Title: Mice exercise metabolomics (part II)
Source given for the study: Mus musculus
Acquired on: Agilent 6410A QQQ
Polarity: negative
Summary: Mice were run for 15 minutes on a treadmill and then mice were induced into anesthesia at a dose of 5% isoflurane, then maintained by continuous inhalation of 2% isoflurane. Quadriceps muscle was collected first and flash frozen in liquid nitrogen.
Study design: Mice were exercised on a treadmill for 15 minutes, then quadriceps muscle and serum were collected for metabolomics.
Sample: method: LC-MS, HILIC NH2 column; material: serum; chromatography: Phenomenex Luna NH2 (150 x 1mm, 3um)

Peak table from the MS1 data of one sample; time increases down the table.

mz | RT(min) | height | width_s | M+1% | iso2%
195.037 | 14.23 | 1.3e3 | 49 | - | -
258.925 | 14.24 | 2.1e3 | 26 | - | -
250.984 | 14.24 | 2.0e3 | 65 | - | -
227.202 | 14.24 | 1.0e3 | 11 | - | -
270.943 | 14.26 | 9.7e2 | 11 | - | -
288.070 | 14.26 | 8.2e2 | 46 | - | -
199.811 | 14.28 | 2.9e3 | 9 | - | -
211.937 | 14.28 | 1.1e3 | 8 | - | -
316.066 | 14.28 | 1.0e3 | 53 | - | -
221.845 | 14.28 | 1.0e3 | 63 | - | -
461.276 | 14.28 | 9.6e2 | 12 | - | -
209.936 | 14.31 | 2.0e3 | 33 | - | -
136.939 | 14.31 | 1.7e3 | 63 | - | -
576.029 | 14.31 | 1.2e3 | 7 | - | -
201.805 | 14.31 | 9.1e2 | 18 | - | -
312.912 | 14.33 | 1.6e3 | 18 | 33 | -
327.023 | 14.33 | 1.5e3 | 13 | - | -
143.113 | 14.33 | 1.2e3 | 8 | - | -
488.282 | 14.33 | 1.0e3 | 28 | - | -
417.071 | 14.33 | 8.2e2 | 10 | - | -
259.823 | 14.33 | 8.0e2 | 9 | - | -
444.243 | 14.34 | 8.4e2 | 26 | - | -
388.134 | 14.36 | 9.3e2 | 43 | - | -
134.894 | 14.38 | 2.8e3 | 11 | - | -
141.019 | 14.39 | 1.2e3 | 34 | - | -
199.808 | 14.41 | 3.1e3 | 99 | - | -
299.821 | 14.41 | 1.0e3 | 30 | - | -
330.081 | 14.41 | 9.7e2 | 19 | - | -
637.348 | 14.41 | 9.6e2 | 12 | - | -
272.887 | 14.41 | 8.4e2 | 24 | - | -
258.923 | 14.43 | 2.4e3 | 22 | - | -
289.912 | 14.44 | 1.3e3 | 33 | - | -
449.292 | 14.44 | 8.6e2 | 122 | - | -
172.835 | 14.46 | 1.3e3 | 93 | - | -
285.098 | 14.46 | 1.1e3 | 7 | - | -
330.922 | 14.46 | 9.6e2 | 16 | - | -
256.238 | 14.48 | 1.3e3 | 51 | - | -
290.910 | 14.48 | 1.1e3 | 24 | - | -
326.029 | 14.48 | 9.7e2 | 32 | - | -
255.828 | 14.49 | 1.8e3 | 15 | - | -
161.845 | 14.49 | 1.3e3 | 15 | - | -
283.267 | 14.51 | 3.0e3 | 140 | - | -
257.822 | 14.51 | 2.0e3 | 57 | - | -
173.960 | 14.51 | 1.1e3 | 21 | - | -
253.019 | 14.51 | 1.1e3 | 9 | - | -
198.957 | 14.51 | 8.0e2 | 33 | - | -
339.037 | 14.53 | 2.3e3 | 134 | 31 | -
513.296 | 14.54 | 8.0e2 | 38 | - | -
194.909 | 14.56 | 2.2e3 | 64 | - | -
174.958 | 14.56 | 1.5e3 | 36 | - | -
311.910 | 14.58 | 9.0e2 | 24 | - | -
252.981 | 14.58 | 8.6e2 | 18 | - | -
174.834 | 14.58 | 8.5e2 | 23 | - | -
299.824 | 14.61 | 1.1e3 | 26 | - | -
314.908 | 14.61 | 9.9e2 | 22 | - | -
209.070 | 14.61 | 9.6e2 | 18 | - | -
396.868 | 14.61 | 9.6e2 | 13 | - | -
276.053 | 14.61 | 9.5e2 | 17 | - | -
635.359 | 14.63 | 1.4e3 | 147 | - | -
212.933 | 14.63 | 1.1e3 | 92 | - | -
248.046 | 14.64 | 1.4e3 | 11 | - | -
330.927 | 14.66 | 1.1e3 | 5 | - | -
219.846 | 14.68 | 1.1e3 | 15 | - | -
489.281 | 14.69 | 1.9e3 | 63 | - | -
199.174 | 14.69 | 1.1e3 | 39 | - | -
132.871 | 14.71 | 1.3e3 | 101 | - | -
208.075 | 14.73 | 9.6e2 | 96 | - | -
259.922 | 14.73 | 8.1e2 | 13 | - | -
214.917 | 14.74 | 1.7e3 | 87 | - | -
136.893 | 14.74 | 1.1e3 | 15 | - | -
433.297 | 14.76 | 1.5e3 | 125 | - | -
193.058 | 14.78 | 1.1e3 | 19 | - | -
505.278 | 14.78 | 8.8e2 | 38 | - | -
201.807 | 14.78 | 8.2e2 | 12 | - | -
503.279 | 14.79 | 1.7e3 | 157 | - | -
444.243 | 14.79 | 8.8e2 | 44 | - | -
346.880 | 14.81 | 8.2e2 | 32 | - | -
327.024 | 14.83 | 1.5e3 | 26 | - | -
515.286 | 14.83 | 8.6e2 | 24 | - | -
347.096 | 14.83 | 8.4e2 | 10 | - | -
327.019 | 14.84 | 1.5e3 | 39 | - | -
159.848 | 14.84 | 1.5e3 | 58 | - | -
330.084 | 14.84 | 8.9e2 | 39 | - | -
290.912 | 14.88 | 1.1e3 | 47 | - | -
129.095 | 14.88 | 8.9e2 | 47 | - | -
211.935 | 14.89 | 1.2e3 | 37 | - | -
461.272 | 14.89 | 1.2e3 | 42 | - | -
196.906 | 14.91 | 1.5e3 | 49 | - | -
272.889 | 14.91 | 9.6e2 | 17 | - | -
487.286 | 14.93 | 2.8e3 | 116 | - | -
433.300 | 14.93 | 1.5e3 | 13 | - | -
134.867 | 14.93 | 1.3e3 | 20 | - | -
389.120 | 14.94 | 8.5e2 | 17 | - | -
505.274 | 14.94 | 8.1e2 | 14 | - | -
257.930 | 14.94 | 8.1e2 | 26 | - | -
161.845 | 14.96 | 1.7e3 | 30 | - | -
174.962 | 14.96 | 1.3e3 | 11 | - | -
168.841 | 14.96 | 8.3e2 | 25 | - | -
290.909 | 14.98 | 1.3e3 | 13 | - | -
488.287 | 14.98 | 1.1e3 | 36 | - | -
365.890 | 15.01 | 8.6e2 | 54 | - | -
248.046 | 15.03 | 1.2e3 | 11 | - | -
331.108 | 15.03 | 9.7e2 | 13 | - | -
121.033 | 15.03 | 9.7e2 | 78 | - | -
470.258 | 15.03 | 9.5e2 | 80 | - | -
227.205 | 15.03 | 8.3e2 | 36 | - | -
176.048 | 15.04 | 1.7e3 | 195 | - | -
256.239 | 15.04 | 1.3e3 | 24 | - | -
299.821 | 15.04 | 1.2e3 | 43 | - | -
170.838 | 15.04 | 1.1e3 | 23 | - | -
345.092 | 15.08 | 1.5e3 | 24 | - | -
199.174 | 15.08 | 8.2e2 | 57 | - | -
285.104 | 15.09 | 1.2e3 | 33 | - | -
396.867 | 15.09 | 8.5e2 | 30 | - | -
489.280 | 15.11 | 1.6e3 | 45 | - | -
417.075 | 15.11 | 1.0e3 | 50 | 36 | -
201.807 | 15.11 | 8.2e2 | 13 | - | -
314.906 | 15.13 | 1.2e3 | 16 | - | -
211.934 | 15.13 | 1.1e3 | 41 | - | -
365.894 | 15.13 | 8.8e2 | 8 | - | -
248.044 | 15.14 | 9.1e2 | 9 | - | -
274.883 | 15.14 | 8.8e2 | 30 | - | -
268.904 | 15.16 | 1.8e3 | 94 | - | -
263.056 | 15.16 | 9.4e2 | 24 | - | -
257.926 | 15.16 | 8.5e2 | 15 | - | -
287.914 | 15.18 | 3.0e3 | 72 | - | -
250.986 | 15.18 | 1.4e3 | 10 | - | -
461.275 | 15.18 | 1.2e3 | 84 | - | -
261.059 | 15.19 | 1.9e3 | 13 | - | -
164.838 | 15.21 | 1.3e3 | 47 | - | -
195.037 | 15.23 | 1.2e3 | 42 | - | -
270.932 | 15.23 | 1.1e3 | 22 | - | -
159.847 | 15.24 | 1.4e3 | 14 | - | -
330.924 | 15.24 | 1.3e3 | 18 | - | -
297.824 | 15.26 | 1.9e3 | 15 | - | -
136.939 | 15.26 | 1.8e3 | 31 | - | -
274.879 | 15.26 | 9.4e2 | 10 | - | -
134.896 | 15.29 | 2.8e3 | 60 | - | -
310.904 | 15.31 | 3.1e3 | 57 | - | -
289.915 | 15.33 | 1.1e3 | 5 | - | -
221.847 | 15.33 | 9.9e2 | 55 | - | -
261.062 | 15.34 | 1.8e3 | 19 | - | -
341.035 | 15.34 | 8.4e2 | 36 | - | -
287.915 | 15.36 | 2.8e3 | 25 | - | -
162.845 | 15.38 | 3.2e3 | 14 | - | -
366.889 | 15.38 | 2.0e3 | 104 | - | -
161.846 | 15.38 | 1.6e3 | 24 | - | -
170.837 | 15.38 | 1.0e3 | 27 | - | -
325.023 | 15.39 | 2.6e3 | 49 | - | -
314.910 | 15.39 | 1.3e3 | 24 | - | -
396.867 | 15.41 | 1.0e3 | 54 | - | -
311.914 | 15.41 | 8.9e2 | 11 | - | -
209.938 | 15.44 | 2.7e3 | 90 | - | -
345.093 | 15.44 | 1.2e3 | 27 | - | -
257.826 | 15.46 | 2.1e3 | 4 | - | -
157.130 | 15.46 | 1.9e3 | 9 | - | -
327.023 | 15.46 | 1.3e3 | 6 | - | -
274.883 | 15.46 | 8.6e2 | 13 | - | -
195.040 | 15.48 | 1.4e3 | 16 | - | -
274.056 | 15.48 | 1.4e3 | 13 | - | -
256.243 | 15.48 | 1.1e3 | 20 | - | -
143.113 | 15.49 | 1.4e3 | 64 | - | -
159.850 | 15.49 | 1.1e3 | 19 | - | -
280.099 | 15.51 | 3.1e3 | 7 | - | -
196.908 | 15.51 | 1.5e3 | 30 | - | -
293.893 | 15.51 | 8.2e2 | 79 | - | -
289.912 | 15.53 | 1.3e3 | 44 | - | -
172.839 | 15.53 | 8.5e2 | 26 | - | -
248.047 | 15.54 | 1.2e3 | 21 | - | -
208.074 | 15.54 | 1.0e3 | 31 | - | -
256.239 | 15.56 | 1.2e3 | 13 | - | -
164.839 | 15.56 | 1.1e3 | 33 | - | -
431.232 | 15.58 | 1.5e3 | 9 | - | -
136.893 | 15.58 | 1.4e3 | 8 | - | -
515.283 | 15.58 | 8.2e2 | 34 | - | -
292.895 | 15.61 | 3.0e3 | 107 | - | -
488.963 | 15.61 | 1.0e3 | 9 | - | -
335.908 | 15.61 | 8.6e2 | 54 | - | -
199.808 | 15.63 | 2.7e3 | 33 | - | -
343.216 | 15.63 | 1.6e3 | 9 | - | -
285.102 | 15.63 | 1.3e3 | 18 | - | -
259.821 | 15.63 | 9.3e2 | 27 | - | -
249.039 | 15.64 | 3.0e3 | 19 | 15 | -
214.919 | 15.64 | 1.7e3 | 29 | - | -
209.066 | 15.64 | 8.5e2 | 20 | - | -
255.825 | 15.66 | 2.3e3 | 39 | - | -
330.923 | 15.66 | 1.5e3 | 22 | - | -
136.894 | 15.66 | 1.4e3 | 27 | - | -
159.848 | 15.66 | 1.2e3 | 31 | - | -
438.968 | 15.66 | 1.0e3 | 14 | - | -
274.882 | 15.66 | 9.6e2 | 8 | - | -
314.907 | 15.66 | 9.1e2 | 9 | - | -
196.905 | 15.68 | 1.8e3 | 14 | - | -
198.957 | 15.68 | 9.2e2 | 46 | - | -
315.185 | 15.69 | 1.7e3 | 9 | - | -
274.053 | 15.69 | 1.5e3 | 16 | - | -
115.080 | 15.69 | 1.3e3 | 23 | - | -
332.920 | 15.69 | 8.3e2 | 31 | - | -
364.892 | 15.74 | 3.2e3 | 119 | 27 | -
173.960 | 15.76 | 1.5e3 | 38 | - | -
268.907 | 15.76 | 1.5e3 | 23 | 19 | -
161.850 | 15.76 | 1.1e3 | 11 | - | -
164.845 | 15.76 | 8.8e2 | 14 | - | -
272.888 | 15.78 | 2.0e3 | 35 | - | -
211.938 | 15.78 | 1.0e3 | 17 | - | -
294.891 | 15.78 | 8.1e2 | 10 | - | -
336.901 | 15.81 | 2.6e3 | 82 | - | -
388.973 | 15.81 | 1.2e3 | 11 | - | -
290.908 | 15.81 | 1.1e3 | 15 | - | -
177.040 | 15.81 | 9.1e2 | 19 | - | -
132.871 | 15.81 | 8.4e2 | 36 | - | -
199.811 | 15.83 | 2.3e3 | 29 | - | -
136.942 | 15.83 | 2.0e3 | 26 | - | -
297.827 | 15.83 | 1.9e3 | 30 | - | -
299.823 | 15.83 | 1.4e3 | 33 | - | -
141.021 | 15.83 | 1.0e3 | 37 | - | -
195.039 | 15.83 | 9.6e2 | 16 | - | -
257.822 | 15.84 | 2.5e3 | 40 | - | -
259.819 | 15.84 | 1.0e3 | 13 | - | -
370.872 | 15.84 | 8.2e2 | 17 | - | -
292.899 | 15.86 | 2.6e3 | 10 | 22 | -
312.915 | 15.86 | 2.2e3 | 10 | - | -
433.301 | 15.86 | 1.5e3 | 27 | - | -
505.277 | 15.86 | 9.8e2 | 49 | - | -
330.927 | 15.88 | 1.8e3 | 7 | - | -
309.107 | 15.88 | 1.3e3 | 15 | - | -
327.024 | 15.88 | 1.2e3 | 16 | - | -
211.934 | 15.88 | 1.2e3 | 13 | - | -
290.914 | 15.88 | 9.9e2 | 13 | - | -
248.048 | 15.88 | 9.6e2 | 23 | - | -
274.887 | 15.88 | 8.9e2 | 12 | - | -
270.903 | 15.88 | 8.8e2 | 9 | - | -
310.906 | 15.89 | 2.6e3 | 46 | - | -
261.061 | 15.89 | 1.6e3 | 35 | - | -
299.827 | 15.89 | 1.3e3 | 6 | - | -
515.287 | 15.89 | 8.1e2 | 26 | - | -
209.940 | 15.91 | 2.5e3 | 21 | - | -
366.895 | 15.91 | 1.7e3 | 9 | - | -
444.245 | 15.91 | 8.3e2 | 6 | - | -
336.905 | 15.93 | 2.7e3 | 7 | - | -
287.919 | 15.93 | 2.5e3 | 7 | - | -
338.977 | 15.93 | 1.6e3 | 12 | - | -
311.911 | 15.93 | 1.2e3 | 73 | - | -
314.911 | 15.93 | 1.1e3 | 21 | - | -
728.157 | 15.93 | 9.8e2 | 8 | - | -
312.911 | 15.94 | 2.4e3 | 15 | - | -
399.107 | 15.94 | 1.6e3 | 5 | - | -
274.057 | 15.94 | 1.0e3 | 12 | - | -
274.884 | 15.94 | 9.7e2 | 11 | - | -
396.873 | 15.94 | 9.2e2 | 6 | - | -
162.844 | 15.96 | 2.7e3 | 14 | 15 | -
171.143 | 15.96 | 1.4e3 | 18 | - | -
257.928 | 15.96 | 1.1e3 | 49 | - | -
263.116 | 15.96 | 1.1e3 | 7 | - | -
259.824 | 15.96 | 9.9e2 | 8 | - | -
176.900 | 15.98 | 9.4e2 | 19 | - | -
447.277 | 15.98 | 8.3e2 | 27 | - | -
195.036 | 15.99 | 1.1e3 | 8 | - | -
417.076 | 15.99 | 9.5e2 | 46 | - | -
487.288 | 16.01 | 2.6e3 | 36 | - | -
330.923 | 16.01 | 1.4e3 | 12 | - | -
313.912 | 16.01 | 9.2e2 | 28 | - | -
336.902 | 16.03 | 2.3e3 | 7 | - | -
297.826 | 16.03 | 1.6e3 | 10 | - | -
144.070 | 16.03 | 1.0e3 | 9 | - | -
365.895 | 16.03 | 8.7e2 | 20 | - | -
309.100 | 16.03 | 8.6e2 | 7 | - | -
168.994 | 16.04 | 2.7e3 | 9 | - | -
219.090 | 16.04 | 1.1e3 | 11 | - | -
211.061 | 16.06 | 2.1e3 | 9 | - | -
489.283 | 16.06 | 1.4e3 | 39 | - | -
161.049 | 16.06 | 1.3e3 | 10 | - | -
203.095 | 16.06 | 1.1e3 | 6 | - | -
233.066 | 16.06 | 1.1e3 | 12 | - | -
195.911 | 16.06 | 9.0e2 | 7 | - | -
449.295 | 16.06 | 8.5e2 | 20 | - | -
285.107 | 16.08 | 1.4e3 | 31 | - | -
177.044 | 16.08 | 1.3e3 | 6 | - | -
325.171 | 16.08 | 1.2e3 | 13 | - | -
145.055 | 16.08 | 1.1e3 | 13 | - | -
396.871 | 16.08 | 9.1e2 | 8 | - | -
162.847 | 16.09 | 2.5e3 | 10 | - | -
256.240 | 16.09 | 1.1e3 | 8 | - | -
129.027 | 16.09 | 1.1e3 | 9 | - | -
201.114 | 16.09 | 9.8e2 | 12 | - | -
180.995 | 16.11 | 2.8e3 | 10 | - | -
147.036 | 16.11 | 1.6e3 | 6 | - | -
176.050 | 16.11 | 1.5e3 | 7 | - | -
130.998 | 16.11 | 1.4e3 | 10 | - | -
193.059 | 16.11 | 1.3e3 | 13 | - | -
136.900 | 16.11 | 1.2e3 | 18 | - | -
714.123 | 16.11 | 8.1e2 | 6 | - | -
255.828 | 16.13 | 2.0e3 | 8 | - | -
635.365 | 16.13 | 1.0e3 | 29 | - | -
195.818 | 16.16 | 3.0e3 | 17 | - | -
501.269 | 16.16 | 1.1e3 | 122 | - | -
572.086 | 16.18 | 3.1e3 | 13 | 29 | -
257.827 | 16.18 | 2.0e3 | 11 | - | -
99.016 | 16.18 | 1.6e3 | 11 | - | -
131.001 | 16.18 | 1.5e3 | 11 | - | -
139.008 | 16.19 | 2.5e3 | 10 | - | -
256.245 | 16.19 | 1.0e3 | 8 | - | -
141.026 | 16.19 | 8.9e2 | 13 | - | -
176.055 | 16.21 | 1.4e3 | 19 | - | -
257.885 | 16.21 | 1.0e3 | 7 | - | -
967.002 | 16.23 | 2.7e3 | 297 | - | -
283.273 | 16.23 | 2.5e3 | 16 | - | -
313.976 | 16.23 | 1.7e3 | 7 | - | -
74.035 | 16.23 | 1.0e3 | 11 | - | -
367.094 | 16.23 | 8.5e2 | 9 | - | -
87.016 | 16.23 | 8.1e2 | 20 | - | -
248.982 | 16.24 | 2.8e3 | 8 | - | -
157.132 | 16.24 | 2.1e3 | 18 | - | -
89.032 | 16.24 | 8.3e2 | 17 | - | -
433.306 | 16.26 | 1.2e3 | 9 | - | -
289.025 | 16.28 | 2.6e3 | 7 | - | -
159.020 | 16.28 | 2.3e3 | 8 | - | -
278.048 | 16.28 | 2.1e3 | 7 | - | -
331.958 | 16.28 | 1.5e3 | 6 | - | -
198.963 | 16.28 | 1.2e3 | 17 | - | -
724.061 | 16.28 | 9.1e2 | 8 | - | -
136.033 | 16.28 | 9.1e2 | 13 | - | -
444.246 | 16.28 | 8.3e2 | 17 | - | -
73.002 | 16.29 | 9.8e2 | 10 | - | -
313.983 | 16.31 | 2.2e3 | 8 | - | -
564.061 | 16.31 | 1.7e3 | 5 | 24 | -
680.119 | 16.31 | 1.6e3 | 8 | - | -
464.960 | 16.31 | 1.3e3 | 4 | - | -
726.120 | 16.33 | 9.2e2 | 6 | - | -
121.039 | 16.33 | 8.6e2 | 13 | - | -
267.044 | 16.34 | 2.9e3 | 9 | - | -
223.055 | 16.34 | 1.9e3 | 6 | - | -
370.029 | 16.34 | 1.9e3 | 6 | - | -
698.123 | 16.34 | 1.6e3 | 10 | 24 | -
238.994 | 16.34 | 1.3e3 | 6 | - | -
191.025 | 16.34 | 1.2e3 | 13 | - | -
728.131 | 16.34 | 8.5e2 | 12 | - | -
129.031 | 16.36 | 2.7e3 | 3 | - | -
163.036 | 16.36 | 1.7e3 | 5 | - | -
193.052 | 16.36 | 1.5e3 | 13 | - | -
311.004 | 16.38 | 2.6e3 | 7 | - | -
288.977 | 16.38 | 1.9e3 | 7 | - | -
111.016 | 16.38 | 1.8e3 | 6 | - | -
653.031 | 16.38 | 1.7e3 | 6 | - | -
103.012 | 16.38 | 1.5e3 | 6 | - | -
419.021 | 16.38 | 1.1e3 | 7 | - | -
258.931 | 16.38 | 1.1e3 | 12 | - | -
448.006 | 16.38 | 1.0e3 | 6 | - | -
208.025 | 16.38 | 9.4e2 | 6 | - | -
141.024 | 16.39 | 1.1e3 | 5 | - | -
577.078 | 16.39 | 8.4e2 | 13 | - | -
523.000 | 16.39 | 8.1e2 | 11 | - | -
445.019 | 16.41 | 3.0e3 | 10 | 19 | -
595.025 | 16.41 | 2.6e3 | 4 | - | -
484.952 | 16.41 | 1.5e3 | 6 | - | -
538.980 | 16.41 | 1.2e3 | 8 | - | -
537.021 | 16.41 | 1.2e3 | 6 | - | -
153.001 | 16.41 | 8.0e2 | 9 | - | -
1036.152 | 16.43 | 1.9e3 | 8 | 42 | 19
389.992 | 16.43 | 1.2e3 | 8 | - | -
502.957 | 16.43 | 1.2e3 | 5 | - | -
625.035 | 16.44 | 1.4e3 | 6 | - | -
250.984 | 16.44 | 9.0e2 | 8 | - | -
683.041 | 16.44 | 8.0e2 | 7 | - | -
511.022 | 16.46 | 2.0e3 | 9 | - | -
495.061 | 16.46 | 1.6e3 | 7 | - | -
464.995 | 16.46 | 1.4e3 | 8 | - | -
454.986 | 16.48 | 2.4e3 | 8 | 17 | -
512.991 | 16.48 | 1.9e3 | 9 | - | -
71.017 | 16.48 | 1.5e3 | 9 | - | -
713.047 | 16.48 | 1.4e3 | 6 | - | -
268.933 | 16.48 | 1.3e3 | 8 | - | -
880.025 | 16.48 | 9.1e2 | 52 | - | -
472.993 | 16.48 | 8.2e2 | 8 | - | -
168.994 | 16.49 | 2.7e3 | 13 | - | -
134.899 | 16.49 | 2.3e3 | 11 | - | -
283.268 | 16.49 | 2.2e3 | 9 | - | -
143.111 | 16.49 | 1.3e3 | 11 | - | -
115.081 | 16.49 | 1.3e3 | 24 | - | -
190.977 | 16.49 | 1.2e3 | 10 | - | -
743.058 | 16.49 | 9.8e2 | 7 | - | -
461.271 | 16.49 | 8.1e2 | 9 | - | -
119.033 | 16.51 | 2.9e3 | 23 | - | -
543.006 | 16.51 | 2.3e3 | 6 | - | -
271.032 | 16.51 | 1.9e3 | 10 | - | -
527.044 | 16.51 | 1.4e3 | 9 | - | -
474.038 | 16.51 | 1.2e3 | 5 | - | -
801.065 | 16.51 | 1.1e3 | 9 | - | -
197.811 | 16.51 | 8.9e2 | 8 | - | -
497.053 | 16.53 | 2.6e3 | 4 | - | -
73.033 | 16.53 | 2.3e3 | 19 | - | -
831.075 | 16.53 | 1.8e3 | 7 | 32 | -
609.031 | 16.53 | 1.6e3 | 6 | - | -
414.985 | 16.53 | 1.3e3 | 12 | - | -
256.240 | 16.53 | 9.1e2 | 7 | - | -
346.055 | 16.53 | 8.5e2 | 12 | - | -
505.044 | 16.54 | 2.6e3 | 7 | - | -
267.036 | 16.54 | 2.1e3 | 12 | - | -
573.016 | 16.54 | 2.0e3 | 6 | - | -
861.087 | 16.54 | 1.5e3 | 6 | - | -
